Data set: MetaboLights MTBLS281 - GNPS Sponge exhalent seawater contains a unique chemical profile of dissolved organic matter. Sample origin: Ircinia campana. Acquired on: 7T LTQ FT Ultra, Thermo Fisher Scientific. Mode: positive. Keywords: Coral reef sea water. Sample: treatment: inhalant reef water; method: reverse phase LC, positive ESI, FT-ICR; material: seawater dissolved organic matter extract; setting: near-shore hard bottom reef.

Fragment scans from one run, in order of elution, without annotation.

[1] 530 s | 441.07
masses = np.array([293.2012, 361.0779, 377.0524, 379.1391, 380.1408, 381.2081, 386.8931, 394.1625, 395.1116, 396.2211, 397.2408, 398.3269, 404.1540, 405.0692, 405.9656, 408.2090, 409.1068, 413.2245, 422.2247, 423.1028, 424.0872, 431.5200])
heights = np.array([34, 39, 42, 79, 83, 100, 41, 53, 116, 242, 137, 75, 128, 131, 49, 53, 67, 36, 800, 999, 209, 43])

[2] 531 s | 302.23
masses = np.array([156.0566, 200.1709, 224.0845, 228.2379, 231.0384, 231.9820, 239.9451, 241.2207, 242.0764, 243.0240, 256.1096, 257.1426, 258.1182, 259.1332, 260.2147, 266.1075, 267.1803, 270.1876, 274.2538, 284.1331, 285.1200, 287.1520])
heights = np.array([182, 51, 52, 52, 64, 41, 39, 42, 225, 52, 195, 77, 159, 59, 44, 49, 43, 72, 76, 999, 271, 418])

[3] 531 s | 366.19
masses = np.array([177.9838, 230.0775, 274.1575, 278.1065, 288.1623, 292.2028, 302.1702, 303.2215, 304.1646, 305.2591, 306.1825, 320.2092, 321.1235, 322.1286, 323.2664, 330.2278, 331.1642, 334.1325, 338.0869, 347.2276, 348.1163, 349.1351])
heights = np.array([34, 43, 129, 49, 50, 36, 43, 31, 56, 36, 44, 143, 83, 116, 40, 90, 53, 68, 30, 170, 999, 199])

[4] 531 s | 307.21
masses = np.array([99.9478, 147.0752, 152.1761, 171.1018, 189.0689, 190.1241, 194.1340, 207.2222, 219.1842, 233.1280, 246.1648, 247.1737, 248.1972, 260.1481, 261.0331, 262.1143, 263.0822, 270.8318, 275.0150, 288.1978, 289.0566, 290.0793])
heights = np.array([163, 77, 39, 105, 519, 160, 41, 106, 43, 41, 102, 90, 89, 41, 124, 76, 95, 67, 57, 250, 999, 218])

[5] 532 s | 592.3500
masses = np.array([234.1626, 304.2438, 374.1960, 434.1194, 492.2753, 506.2706, 512.2551, 530.2156, 531.3336, 532.3179, 539.1657, 548.3488, 549.2568, 556.0659, 556.8705, 560.1505, 564.4745, 574.2203, 575.1241, 576.5194, 582.7201, 583.4636])
heights = np.array([64, 82, 84, 60, 60, 37, 56, 111, 45, 145, 58, 114, 52, 155, 103, 50, 40, 999, 539, 49, 62, 150])

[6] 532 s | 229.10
masses = np.array([98.9049, 126.9378, 144.8701, 149.9477, 150.9380, 151.9478, 162.9506, 167.0165, 168.0343, 169.0576, 183.0493, 183.9862, 184.9747, 186.0477, 187.0392, 193.0994, 194.1052, 195.1669, 200.9800, 210.1034, 211.0188, 212.2000])
heights = np.array([185, 89, 41, 50, 90, 67, 38, 122, 482, 220, 76, 97, 49, 232, 266, 102, 37, 92, 369, 110, 999, 93])

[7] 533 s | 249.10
masses = np.array([203.0323, 217.1113, 229.0317, 230.0896, 231.0791, 232.0176])
heights = np.array([27, 20, 44, 116, 999, 27])

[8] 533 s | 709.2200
masses = np.array([425.2693, 462.7367, 471.8423, 533.0919, 548.7431, 603.3784, 615.1924, 628.3247, 647.2850, 654.9163, 665.1205, 668.4852, 672.2994, 672.9752, 673.5596, 674.3289, 677.9366, 681.1644, 690.2652, 691.1953, 692.0485, 700.1685])
heights = np.array([49, 43, 43, 94, 53, 59, 60, 47, 75, 45, 257, 48, 40, 167, 40, 68, 120, 38, 214, 999, 155, 124])

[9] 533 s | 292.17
masses = np.array([175.1631, 205.0558, 206.2033, 218.0715, 229.2428, 230.1640, 231.0507, 232.1775, 234.1966, 236.1842, 246.0156, 247.0858, 248.2045, 249.0688, 256.1120, 260.1849, 262.2354, 264.1227, 273.1986, 274.1349, 274.9821, 283.1545])
heights = np.array([33, 30, 51, 36, 40, 36, 30, 59, 22, 22, 339, 233, 93, 31, 66, 59, 29, 73, 46, 999, 190, 25])

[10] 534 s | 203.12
masses = np.array([97.0638, 130.9624, 146.0187, 147.0078, 157.0783, 157.9562, 159.0264, 161.0021, 162.1384, 175.0487, 184.9582, 185.9599, 188.0453, 201.2143])
heights = np.array([22, 54, 126, 80, 79, 40, 58, 99, 47, 999, 630, 66, 271, 21])

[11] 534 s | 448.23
masses = np.array([210.9581, 212.1299, 220.1044, 220.9986, 366.2007, 384.2144, 386.2282, 387.1903, 388.2120, 389.0959, 394.3515, 402.3222, 403.1855, 404.2294, 405.1317, 412.2645, 413.1809, 416.2307, 429.1979, 430.1826, 431.1396, 438.8235])
heights = np.array([56, 37, 283, 34, 56, 68, 103, 41, 68, 43, 41, 130, 85, 153, 50, 165, 85, 47, 187, 999, 511, 39])

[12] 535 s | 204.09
masses = np.array([125.9287, 134.1647, 137.9366, 144.0323, 148.1313, 158.0692, 159.0284, 160.0899, 161.9924, 167.9520, 175.0229, 175.9922, 185.9564, 187.1703, 189.1180])
heights = np.array([441, 22, 108, 39, 24, 30, 38, 20, 47, 280, 23, 117, 999, 30, 32])

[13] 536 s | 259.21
masses = np.array([113.9700, 124.9777, 128.0136, 182.0787, 197.0929, 198.1469, 199.0463, 200.2199, 202.1564, 213.2146, 214.1309, 215.2395, 216.1358, 217.0943, 223.0702, 224.1479, 230.1951, 231.0323, 240.2589, 241.0406, 242.1259, 245.1132])
heights = np.array([89, 104, 999, 126, 34, 34, 65, 226, 56, 84, 40, 86, 80, 43, 44, 48, 38, 103, 89, 629, 387, 61])

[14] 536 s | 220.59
masses = np.array([161.0704, 162.0028, 163.1024, 164.1314, 165.0910, 174.0700, 174.9991, 176.0456, 176.9991, 178.1040, 178.9895, 188.0308, 188.8989, 191.9866, 193.0917, 202.0545, 203.0643, 204.0212])
heights = np.array([64, 66, 24, 21, 35, 411, 174, 94, 46, 59, 62, 38, 22, 132, 156, 999, 677, 59])

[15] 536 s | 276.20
masses = np.array([136.0255, 162.0519, 176.0238, 177.1544, 188.1398, 202.1288, 216.1815, 217.0941, 220.1806, 228.2600, 230.1762, 232.1223, 234.1198, 240.2633, 244.1351, 246.1687, 247.2760, 248.1868, 258.0930, 259.1565, 267.1269, 276.2032])
heights = np.array([96, 117, 152, 51, 35, 58, 73, 157, 33, 43, 229, 190, 227, 47, 73, 47, 49, 45, 837, 167, 36, 999])

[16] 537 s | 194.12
masses = np.array([138.0537, 148.0101, 151.0096, 152.1705, 152.9665, 166.0080, 176.0142, 176.8773])
heights = np.array([34, 185, 31, 41, 42, 92, 999, 83])

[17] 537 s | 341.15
masses = np.array([99.9509, 166.0852, 250.1644, 251.0063, 263.2389, 277.1617, 278.0632, 279.3076, 280.1338, 281.1568, 282.1327, 295.0858, 296.0726, 297.1284, 298.1006, 305.0227, 308.9256, 313.0836, 322.2566, 323.0522, 324.0634, 331.7958])
heights = np.array([284, 27, 25, 25, 34, 25, 29, 57, 45, 82, 33, 144, 999, 154, 72, 72, 84, 25, 94, 960, 112, 38])

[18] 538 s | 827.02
masses = np.array([553.3953, 627.0908, 649.7026, 672.3029, 680.1970, 745.0654, 747.2654, 760.9544, 763.1081, 765.5594, 767.3589, 782.3683, 783.3198, 786.8870, 790.3275, 797.3931, 804.6229, 807.7336, 808.2873, 809.0654, 809.5683, 817.7606])
heights = np.array([85, 81, 246, 81, 84, 109, 109, 108, 129, 209, 98, 288, 298, 171, 463, 88, 112, 347, 830, 999, 459, 340])

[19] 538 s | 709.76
masses = np.array([397.3232, 511.1939, 573.1134, 608.8232, 622.3311, 630.2396, 634.5283, 645.8262, 647.2610, 647.9447, 655.4902, 663.1754, 664.2868, 665.1849, 666.0824, 673.1818, 674.0471, 678.5956, 685.9363, 689.4411, 691.1532, 691.9949])
heights = np.array([52, 57, 79, 52, 52, 59, 62, 71, 149, 92, 69, 82, 96, 338, 110, 239, 71, 79, 52, 53, 974, 999])

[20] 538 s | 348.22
masses = np.array([205.1194, 216.2520, 246.2049, 260.1384, 274.0528, 276.1553, 284.1273, 286.2119, 288.1405, 289.2078, 302.1277, 303.0745, 304.1444, 304.9917, 312.1432, 313.1982, 316.2227, 319.1561, 320.0632, 330.1560, 331.1161, 339.0359])
heights = np.array([30, 35, 32, 35, 45, 34, 35, 51, 89, 60, 115, 48, 163, 32, 103, 37, 50, 42, 43, 999, 264, 41])

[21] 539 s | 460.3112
masses = np.array([177.0476, 220.9758, 327.1001, 380.1753, 397.1615, 398.1731, 414.1429, 415.1663, 416.1807, 417.1767, 424.1155, 424.9895, 441.2197, 442.0986, 443.1342, 450.8211])
heights = np.array([26, 22, 20, 25, 23, 22, 24, 999, 39, 22, 34, 35, 22, 228, 105, 23])

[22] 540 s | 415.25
masses = np.array([130.9423, 132.9186, 177.0188, 220.9828, 223.1004, 265.1901, 283.2311, 309.0417, 327.1298, 353.1116, 354.8908, 365.3848, 369.0190, 369.8512, 371.2196, 372.1081, 379.1298, 383.0436, 386.8095, 397.0382, 398.0728, 405.9291])
heights = np.array([41, 448, 484, 229, 41, 181, 47, 156, 323, 92, 56, 45, 84, 59, 397, 48, 129, 55, 53, 999, 300, 109])

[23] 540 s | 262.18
masses = np.array([145.9909, 147.1051, 168.1593, 174.0477, 175.0381, 188.0687, 192.0437, 193.1427, 201.0172, 202.0615, 203.1748, 205.9317, 216.1122, 217.1067, 218.0883, 219.0836, 220.0329, 226.1205, 230.1301, 234.1049, 244.0738, 245.1067])
heights = np.array([50, 23, 47, 67, 37, 38, 32, 117, 24, 41, 27, 43, 319, 32, 47, 24, 54, 32, 28, 26, 999, 113])

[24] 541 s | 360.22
masses = np.array([188.0694, 216.1090, 229.0804, 262.2885, 270.2371, 286.2205, 288.1536, 298.2691, 300.1734, 314.1337, 315.2253, 316.2692, 317.2263, 324.2691, 324.9918, 328.2396, 332.2500, 341.3051, 342.0615, 343.0624, 351.2680, 360.2247])
heights = np.array([55, 91, 94, 49, 47, 133, 49, 109, 83, 253, 113, 216, 66, 197, 85, 53, 95, 104, 999, 439, 99, 394])

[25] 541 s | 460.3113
masses = np.array([177.0079, 327.0856, 372.2075, 381.2689, 397.1718, 398.1488, 399.2316, 415.2240, 416.2065, 417.2058, 418.1013, 425.1391, 429.2147, 442.1951, 443.1083, 444.1266])
heights = np.array([34, 20, 23, 27, 28, 22, 48, 999, 348, 52, 34, 81, 26, 39, 345, 154])

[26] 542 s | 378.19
masses = np.array([188.0342, 272.2102, 290.2638, 314.1194, 316.1901, 317.1745, 318.1381, 331.1384, 332.1666, 333.1573, 334.1375, 335.2580, 342.1761, 343.0345, 346.2296, 359.1534, 360.1108, 361.1508])
heights = np.array([24, 21, 21, 38, 55, 27, 38, 27, 71, 54, 125, 30, 57, 35, 41, 121, 999, 232])

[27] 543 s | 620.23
masses = np.array([432.3546, 433.2548, 489.3851, 530.1005, 533.1442, 534.0020, 540.3098, 548.9490, 556.2075, 557.2126, 558.1691, 574.3073, 575.2689, 576.2463, 577.2341, 584.2044, 585.1107, 588.0070, 601.3383, 602.2173, 603.2752, 611.3629])
heights = np.array([46, 32, 38, 29, 36, 44, 45, 30, 59, 40, 55, 38, 77, 227, 37, 189, 67, 49, 284, 999, 306, 80])

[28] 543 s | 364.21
masses = np.array([118.9179, 205.1251, 218.1439, 229.0558, 274.1248, 282.1488, 302.1376, 303.2183, 304.1700, 305.0274, 306.1772, 318.1474, 319.1468, 320.1978, 328.2289, 329.0547, 332.0186, 336.1078, 345.2246, 346.1115, 347.0968, 355.1815])
heights = np.array([32, 58, 52, 58, 37, 36, 67, 41, 74, 51, 82, 151, 86, 163, 89, 54, 77, 37, 177, 999, 281, 59])

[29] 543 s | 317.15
masses = np.array([187.1022, 199.1081, 229.1097, 243.0954, 244.1365, 244.9648, 253.1616, 255.1728, 256.3029, 257.0281, 258.1110, 259.1277, 271.0620, 272.0443, 273.2580, 280.9812, 285.1448, 287.1377, 289.0480, 299.0956, 300.0417, 308.1143])
heights = np.array([36, 33, 46, 44, 37, 40, 79, 65, 61, 156, 147, 55, 187, 70, 138, 65, 67, 34, 85, 999, 183, 67])

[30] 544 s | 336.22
masses = np.array([218.0773, 222.0927, 236.0760, 248.1344, 250.1440, 262.1037, 272.2104, 274.1972, 276.2036, 290.1866, 291.1460, 292.2096, 300.2122, 301.1446, 304.1407, 318.2310, 319.1223])
heights = np.array([20, 63, 60, 65, 40, 54, 59, 41, 37, 112, 23, 78, 203, 26, 26, 999, 92])

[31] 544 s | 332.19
masses = np.array([214.0968, 244.2396, 252.2436, 258.1839, 259.1769, 260.3246, 267.9763, 269.2574, 270.2163, 272.0633, 273.2406, 286.2117, 287.1135, 288.1941, 289.2546, 296.2776, 297.1929, 304.1737, 314.1057, 315.0952])
heights = np.array([22, 39, 29, 30, 32, 32, 27, 21, 52, 72, 22, 119, 31, 152, 49, 79, 62, 66, 999, 265])

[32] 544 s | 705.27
masses = np.array([379.3713, 467.2883, 516.1924, 556.0912, 580.7889, 607.0790, 623.1741, 624.9285, 642.0618, 643.1887, 645.2311, 652.3183, 659.4130, 660.3034, 661.0225, 662.1871, 666.3444, 668.8113, 686.2703, 687.1410, 687.9372, 688.4918])
heights = np.array([35, 54, 36, 34, 35, 60, 46, 43, 55, 43, 37, 37, 31, 30, 199, 47, 31, 86, 77, 999, 141, 74])

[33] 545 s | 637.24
masses = np.array([455.0901, 495.3364, 549.2662, 555.1559, 565.2150, 566.1405, 574.2821, 575.2994, 578.1496, 588.3256, 591.2493, 592.1237, 593.0475, 593.5837, 594.2385, 600.0673, 601.0918, 602.2681, 605.1985, 618.2950, 619.1896, 620.0850])
heights = np.array([37, 40, 39, 55, 39, 62, 49, 87, 63, 40, 60, 81, 213, 52, 57, 89, 234, 52, 43, 230, 999, 255])

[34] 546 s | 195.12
masses = np.array([132.9929, 136.1254, 138.1682, 148.0461, 149.0393, 153.1487, 166.0949, 167.0736, 176.0264, 176.9968, 178.1099])
heights = np.array([36, 22, 24, 170, 269, 33, 37, 91, 442, 999, 37])

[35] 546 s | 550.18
masses = np.array([432.1797, 440.2609, 470.4431, 487.2520, 488.1662, 490.1512, 492.0201, 496.0939, 499.0958, 504.1859, 505.0498, 506.1659, 513.3416, 514.1171, 515.0055, 518.2859, 521.2363, 521.9000, 526.8184, 531.2194, 532.1651, 533.0730])
heights = np.array([51, 43, 65, 45, 99, 53, 45, 56, 54, 42, 220, 162, 50, 193, 134, 64, 60, 43, 43, 678, 999, 291])

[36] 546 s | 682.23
masses = np.array([453.2255, 550.2796, 601.3376, 602.2131, 620.2115, 621.4369, 622.0994, 627.2745, 628.0715, 636.3569, 637.1641, 638.2488, 645.3347, 646.2900, 647.2048, 649.0646, 650.3666, 661.5646, 663.2989, 664.1637, 665.1356, 672.2549])
heights = np.array([75, 53, 61, 80, 142, 60, 65, 54, 107, 86, 166, 425, 171, 170, 64, 90, 151, 78, 816, 999, 275, 79])

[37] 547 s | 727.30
masses = np.array([312.2070, 496.1742, 609.3195, 612.3589, 637.3480, 647.1757, 659.2030, 665.4598, 673.0104, 681.3608, 682.3112, 683.1614, 684.5729, 687.6684, 690.9363, 691.4622, 698.2793, 700.5247, 708.2632, 709.1917, 709.9158, 717.8644])
heights = np.array([45, 44, 34, 44, 39, 93, 71, 67, 64, 34, 92, 109, 37, 63, 137, 133, 41, 40, 62, 999, 54, 40])

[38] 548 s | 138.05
masses = np.array([67.9107, 82.9256, 92.9508, 94.9536, 95.9648, 109.9076, 119.9652, 121.0618])
heights = np.array([57, 48, 20, 216, 999, 369, 308, 198])

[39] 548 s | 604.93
masses = np.array([391.2766, 484.2744, 489.1019, 523.6490, 524.2972, 541.0179, 542.1406, 543.2256, 544.5410, 558.2968, 559.1390, 560.4397, 561.2642, 568.1464, 569.0785, 570.1672, 572.3385, 573.6093, 586.2423, 587.1632, 588.2005, 589.7773])
heights = np.array([51, 35, 34, 42, 77, 58, 80, 69, 68, 65, 100, 268, 157, 205, 195, 39, 80, 73, 999, 952, 122, 36])

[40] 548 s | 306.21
masses = np.array([126.0428, 218.1650, 220.1183, 231.9951, 232.9276, 244.0387, 246.1402, 247.0536, 260.1253, 261.0450, 262.0599, 263.0510, 264.1335, 270.1273, 274.0669, 275.2333, 278.0330, 279.0694, 287.2289, 288.0879, 289.1949, 296.8653])
heights = np.array([25, 26, 55, 52, 41, 35, 59, 39, 132, 72, 113, 31, 51, 68, 75, 37, 103, 31, 44, 999, 317, 44])

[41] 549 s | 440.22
masses = np.array([134.9607, 220.1166, 248.1985, 262.0586, 263.1321, 276.1584, 277.1562, 334.1685, 335.2964, 378.1518, 380.2327, 394.1383, 395.0565, 396.1431, 404.1348, 405.1971, 410.1721, 411.2047, 412.1292, 421.1988, 422.0847, 423.1554])
heights = np.array([48, 229, 54, 110, 87, 220, 48, 401, 78, 77, 55, 57, 80, 188, 183, 76, 373, 135, 54, 156, 999, 344])

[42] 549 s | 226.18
masses = np.array([163.0593, 166.0828, 180.0620, 182.0056, 190.1475, 208.0777, 209.0573, 226.1791])
heights = np.array([40, 36, 194, 21, 25, 999, 21, 235])

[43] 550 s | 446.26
masses = np.array([366.2384, 373.1320, 374.1290, 382.1818, 383.0464, 384.1643, 385.1110, 386.2771, 392.9629, 399.9214, 400.4296, 401.2059, 402.2235, 403.1895, 410.1950, 411.0173, 418.2357, 427.3923, 428.1165, 429.1338, 430.0931, 437.1440])
heights = np.array([51, 33, 36, 35, 34, 58, 64, 44, 26, 28, 32, 51, 183, 109, 155, 161, 37, 47, 917, 999, 34, 27])

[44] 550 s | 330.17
masses = np.array([268.1566, 270.1084, 284.1217, 286.2233, 294.1252, 302.1462, 312.1462, 313.0739])
heights = np.array([25, 155, 62, 46, 60, 22, 999, 93])

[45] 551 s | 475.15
masses = np.array([342.9684, 358.0074, 396.0588, 411.0607, 412.2405, 413.0863, 414.2047, 415.1659, 428.2835, 429.1572, 430.1923, 431.2490, 438.1377, 439.0215, 440.0616, 442.2661, 443.2037, 456.2729, 457.1710, 458.2021, 465.2856, 466.0145])
heights = np.array([55, 44, 50, 58, 50, 118, 84, 44, 61, 371, 176, 207, 116, 176, 63, 55, 88, 734, 999, 335, 65, 49])

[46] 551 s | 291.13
masses = np.array([188.9737, 202.0573, 205.1220, 216.1224, 217.0678, 230.1892, 231.2091, 232.1115, 233.1841, 245.1085, 246.0733, 247.0822, 248.0840, 248.9951, 255.1639, 259.0414, 261.1733, 262.0991, 263.0685, 272.1042, 273.0189, 274.1799])
heights = np.array([30, 31, 53, 114, 159, 43, 67, 171, 29, 257, 65, 82, 36, 34, 35, 74, 70, 42, 156, 165, 999, 126])

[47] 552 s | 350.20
masses = np.array([178.2035, 220.0981, 221.0927, 260.1975, 262.2147, 276.2626, 286.1077, 288.1307, 289.1454, 290.3516, 304.1680, 305.1281, 306.1190, 307.2897, 314.2110, 315.0604, 318.1222, 322.1017, 332.1030, 333.0540, 341.2960, 350.2015])
heights = np.array([39, 283, 45, 37, 29, 44, 73, 75, 40, 47, 176, 40, 160, 49, 143, 74, 69, 72, 999, 200, 50, 86])

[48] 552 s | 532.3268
masses = np.array([370.3433, 371.2970, 400.3178, 401.3567, 412.3067, 414.2976, 430.3166, 431.3450, 472.2944, 488.2310, 489.3489, 496.2188, 497.0431, 514.1534, 515.1080])
heights = np.array([999, 217, 227, 59, 21, 40, 330, 78, 43, 78, 21, 40, 41, 348, 160])

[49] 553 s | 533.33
masses = np.array([370.2705, 371.2607, 372.3297, 396.2448, 400.2412, 401.3482, 412.3479, 414.2447, 430.2489, 431.2746, 432.3367, 471.1382, 487.1786, 489.2534, 490.1938, 496.3156, 497.1840, 498.1717, 514.2810, 515.1837, 516.1883, 524.1466])
heights = np.array([999, 464, 54, 31, 310, 138, 37, 35, 429, 218, 32, 73, 32, 76, 52, 39, 88, 46, 130, 458, 209, 35])

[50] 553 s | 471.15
masses = np.array([324.2208, 384.2119, 398.1500, 408.2445, 409.2266, 410.3386, 411.2272, 412.3409, 424.2237, 425.1306, 426.2001, 427.2305, 428.1302, 434.2611, 435.0902, 439.1025, 440.2581, 442.9105, 452.2313, 453.1726, 454.1685, 461.5341])
heights = np.array([52, 38, 38, 103, 109, 51, 36, 41, 92, 87, 172, 127, 43, 81, 174, 49, 37, 42, 905, 999, 310, 37])

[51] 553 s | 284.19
masses = np.array([135.1039, 194.1019, 210.2389, 223.0964, 224.1832, 225.2257, 228.1109, 238.1058, 239.1768, 240.1857, 240.8892, 242.0484, 248.1846, 249.0728, 252.0264, 253.0989, 256.1619, 265.1098, 266.0235, 266.9715, 269.2741])
heights = np.array([24, 27, 25, 28, 999, 28, 28, 81, 71, 55, 24, 37, 94, 59, 70, 25, 34, 23, 724, 192, 25])

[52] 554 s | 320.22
masses = np.array([164.1208, 219.2007, 230.2486, 232.2829, 234.2177, 246.1496, 248.0496, 256.0019, 257.1168, 258.0685, 258.8653, 260.0615, 274.1214, 275.0501, 276.1925, 284.1620, 285.2100, 288.1828, 292.1165, 302.1193, 303.0689, 310.6686])
heights = np.array([36, 24, 26, 48, 42, 29, 25, 26, 30, 88, 30, 187, 119, 63, 168, 89, 27, 55, 32, 999, 185, 24])

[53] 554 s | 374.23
masses = np.array([178.1155, 285.2318, 288.1550, 310.1818, 312.2166, 313.2289, 314.1674, 315.2140, 316.2320, 328.2523, 329.1172, 330.2414, 331.0779, 338.1874, 339.0431, 342.1605, 346.1475, 355.1966, 356.1072, 357.1007, 364.9441, 365.7543])
heights = np.array([44, 37, 45, 47, 107, 68, 72, 59, 54, 92, 115, 362, 53, 133, 100, 62, 46, 74, 999, 523, 40, 68])

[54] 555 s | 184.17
masses = np.array([73.0191, 83.0426, 94.9311, 96.9964, 101.8826, 109.9847, 123.9744, 137.0300, 137.8420, 139.1835, 141.9158, 142.9132, 152.0009, 153.9686, 155.0336, 156.0950, 166.0580, 167.0118])
heights = np.array([26, 80, 107, 27, 32, 51, 226, 350, 127, 31, 284, 37, 75, 31, 320, 75, 999, 141])

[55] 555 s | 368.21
masses = np.array([233.1280, 278.1518, 294.3536, 297.0965, 305.1059, 306.0060, 308.1836, 314.0914, 322.1535, 323.1479, 324.1890, 325.1279, 326.1388, 332.2306, 336.1765, 338.3995, 340.0880, 349.2893, 350.1060, 351.1337, 359.9686, 368.2059])
heights = np.array([50, 31, 45, 27, 31, 57, 67, 35, 133, 109, 70, 45, 32, 97, 54, 39, 41, 124, 999, 361, 29, 88])

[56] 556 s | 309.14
masses = np.array([119.9600, 179.9996, 194.1267, 221.9922, 223.2137, 245.0854, 248.1839, 249.1022, 262.2458, 263.0988, 264.0688, 265.1318, 267.0912, 272.2629, 273.2433, 274.0923, 276.0835, 277.2759, 281.0980, 290.1739, 291.1060, 292.1236])
heights = np.array([49, 645, 28, 35, 32, 45, 65, 71, 51, 124, 76, 60, 33, 30, 103, 37, 32, 88, 58, 343, 999, 196])

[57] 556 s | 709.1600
masses = np.array([627.2665, 629.3721, 646.3530, 647.1829, 647.7133, 649.5248, 654.2895, 655.1394, 663.2865, 663.8600, 664.7573, 665.5377, 672.2325, 673.1188, 673.7339, 677.2015, 678.4506, 680.0661, 690.1702, 691.1637, 692.1102, 699.5738])
heights = np.array([68, 42, 89, 100, 38, 45, 62, 33, 38, 91, 90, 41, 70, 215, 50, 72, 32, 48, 565, 999, 131, 39])

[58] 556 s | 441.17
masses = np.array([353.2468, 377.2367, 378.2463, 379.1111, 380.2820, 381.1772, 382.1663, 394.2088, 395.0960, 396.2566, 397.2572, 398.2747, 404.2980, 405.1223, 406.2845, 409.2386, 413.3325, 422.3023, 423.1162, 424.1382, 431.5043, 432.4001])
heights = np.array([28, 76, 71, 38, 44, 38, 47, 37, 117, 71, 158, 49, 87, 149, 55, 66, 33, 493, 999, 237, 66, 32])

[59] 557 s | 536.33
masses = np.array([438.1305, 446.1159, 456.2131, 464.2516, 474.0542, 475.1351, 476.4866, 483.0099, 490.2286, 491.2187, 492.2097, 493.3180, 500.1574, 501.1594, 503.8949, 505.0898, 517.2027, 518.1509, 519.1124, 519.9662, 526.6307, 527.3926])
heights = np.array([47, 47, 67, 46, 58, 58, 46, 171, 73, 62, 159, 140, 185, 81, 55, 76, 59, 999, 557, 47, 73, 129])

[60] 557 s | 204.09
masses = np.array([125.8956, 137.8451, 143.9303, 158.1573, 161.9687, 168.0763, 175.9859, 186.0304, 187.1182, 189.0467])
heights = np.array([420, 87, 28, 45, 110, 290, 127, 999, 54, 34])
